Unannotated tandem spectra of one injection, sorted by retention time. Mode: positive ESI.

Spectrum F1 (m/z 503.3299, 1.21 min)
strong (>30%): 263.1617 299.1711 315.1501
medium (5-30%): 264.1662 279.1334 282.1616 283.1212 301.1307 369.2768 503.3229

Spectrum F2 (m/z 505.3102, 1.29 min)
strong (>30%): 263.1611 299.1710
medium (5-30%): 264.1666 267.1192 281.1598 282.1608 301.1642 487.2966 503.3227 505.3075

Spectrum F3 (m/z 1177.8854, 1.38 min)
strong (>30%): 357.2787
medium (5-30%): 358.2824 375.2890
weak (<5%): 339.2669 359.2853 376.2941 393.3015 785.5927

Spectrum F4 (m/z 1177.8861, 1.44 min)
strong (>30%): 357.2787
medium (5-30%): 358.2822 375.2895
weak (<5%): 339.2682 359.2852 376.2937 393.2992 785.5906 786.5957

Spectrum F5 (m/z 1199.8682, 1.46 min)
strong (>30%): 415.2819
medium (5-30%): 357.2794 416.2858 433.2930 434.2968 807.5755
weak (<5%): 358.2803 413.2687 417.2871 611.4307

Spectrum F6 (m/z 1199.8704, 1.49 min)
strong (>30%): 415.2814
medium (5-30%): 357.2800 416.2849 433.2920 434.2961
weak (<5%): 358.2803 413.2659 417.2897 807.5811 808.5801

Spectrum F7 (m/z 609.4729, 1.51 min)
strong (>30%): 357.2791
medium (5-30%): 161.1328 163.1461 175.1466 181.1209 215.1797 275.2020 339.2690 358.2828 359.2859

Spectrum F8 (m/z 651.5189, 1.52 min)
strong (>30%): 263.1608 357.2787
medium (5-30%): 161.1325 175.1482 223.2017 241.2168 275.2011 339.2685 358.2834 359.2874

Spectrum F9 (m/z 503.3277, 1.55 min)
strong (>30%): 263.1616
medium (5-30%): 264.1667 281.1607 299.1691 301.1667 369.2776 370.2827 503.3236
weak (<5%): 261.1537 283.1419

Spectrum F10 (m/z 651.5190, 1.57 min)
strong (>30%): 357.2789
medium (5-30%): 149.1319 195.1375 205.1954 215.1799 223.2055 241.2173 263.1609 358.2818
weak (<5%): 275.2019

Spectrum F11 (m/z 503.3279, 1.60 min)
strong (>30%): 263.1612
medium (5-30%): 264.1641 281.1592 299.1702 369.2768
weak (<5%): 199.1473 282.1575 300.1702 301.1599 370.2813

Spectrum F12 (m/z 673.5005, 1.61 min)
strong (>30%): 281.2083
medium (5-30%): 279.1566 282.2110 315.1474 337.2347 358.2910 413.2676 414.2663 437.1928 449.2566

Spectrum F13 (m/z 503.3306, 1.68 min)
strong (>30%): 263.1614
medium (5-30%): 264.1637 299.1688
weak (<5%): 243.1447 265.1403 281.1580 300.1715 301.1711 369.2772 487.3011

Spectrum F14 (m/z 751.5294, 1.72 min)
strong (>30%): 305.2469 341.2214 357.2798 361.2357 377.2269
medium (5-30%): 323.2597 343.2183 358.2814 363.2502 379.2097

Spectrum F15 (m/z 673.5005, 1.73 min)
strong (>30%): 281.2088
medium (5-30%): 282.2101 315.1436 337.1949 357.2810 375.2171 397.2292 449.2591
weak (<5%): 316.1882 358.2838

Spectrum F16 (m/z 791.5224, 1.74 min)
strong (>30%): 358.2810 359.2847 363.2500 399.2285
medium (5-30%): 357.2774 360.2881 364.2565 400.2302 401.2242
weak (<5%): 402.2302

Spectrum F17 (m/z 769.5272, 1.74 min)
strong (>30%): 305.2475 357.2788 375.2138 377.2295
medium (5-30%): 315.1805 341.2239 358.2837 378.2311 379.2456 381.2619

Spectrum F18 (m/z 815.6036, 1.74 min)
strong (>30%): 369.2784 387.2894
medium (5-30%): 337.2524 357.2789 370.2822 388.2907 555.3959
weak (<5%): 227.1431 358.2851 423.2322

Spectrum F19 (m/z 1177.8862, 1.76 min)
strong (>30%): 357.2787
medium (5-30%): 358.2819 375.2892
weak (<5%): 339.2676 359.2856 376.2932 393.3002 785.5934 786.5971

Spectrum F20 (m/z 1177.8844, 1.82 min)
strong (>30%): 357.2784
medium (5-30%): 358.2818 375.2893
weak (<5%): 339.2681 359.2851 376.2928 393.2991 785.5919 786.5967

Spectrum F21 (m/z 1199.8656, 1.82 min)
strong (>30%): 415.2812
medium (5-30%): 357.2778 416.2848 433.2914 434.2952
weak (<5%): 358.2819 417.2865 611.4294 807.5733 808.5768

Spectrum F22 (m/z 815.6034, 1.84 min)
strong (>30%): 369.2776 387.2886
medium (5-30%): 337.2527 357.2776 370.2823 388.2926
weak (<5%): 259.1687 319.2422 358.2827 371.2857

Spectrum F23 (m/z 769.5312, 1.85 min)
strong (>30%): 305.2471 357.2782 377.2299
medium (5-30%): 341.2255 343.2199 358.2833 375.2124 376.2189 378.2323 379.2417

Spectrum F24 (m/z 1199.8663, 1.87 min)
strong (>30%): 415.2816
medium (5-30%): 357.2786 416.2849 433.2917 434.2967
weak (<5%): 358.2815 417.2868 611.9335 807.5723 808.5825

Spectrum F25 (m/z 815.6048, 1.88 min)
strong (>30%): 369.2789 387.2903
medium (5-30%): 297.1742 315.1839 333.1937 337.2529 370.2819 388.2926 555.3932 556.3940

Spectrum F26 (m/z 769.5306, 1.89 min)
strong (>30%): 357.2778 377.2309
medium (5-30%): 305.2499 341.2249 363.2476 375.2133 378.2327 379.2472 539.4150 541.4073

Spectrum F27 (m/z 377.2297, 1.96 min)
strong (>30%): 315.1855 377.2292
medium (5-30%): 249.1437 251.1249 279.1634 297.1737 316.1916 333.1959 375.2108
weak (<5%): 252.1293

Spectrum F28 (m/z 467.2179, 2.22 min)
strong (>30%): 311.1901 329.2002 347.2106
medium (5-30%): 321.2521 330.2054 348.2096 389.2025
weak (<5%): 312.1932

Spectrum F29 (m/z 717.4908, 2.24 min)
strong (>30%): 363.2511 377.2280
medium (5-30%): 359.2189 360.2227 361.2331 364.2525 365.2406 378.2313 379.2436 381.2571

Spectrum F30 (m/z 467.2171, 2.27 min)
strong (>30%): 311.1899 329.1999 347.2107
medium (5-30%): 177.0905 330.2047 333.1965 348.2188 389.2059 391.2127 465.2508

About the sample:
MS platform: maXis
Sample: method: LC-MS/MS, maXis Q-ToF, positive mode; run type: standard; material: synthetic acyl ester mixture with fatty acid C20:2
Project: Synthetic mixtures of acyl esters
Tags: acyl esters, lipid
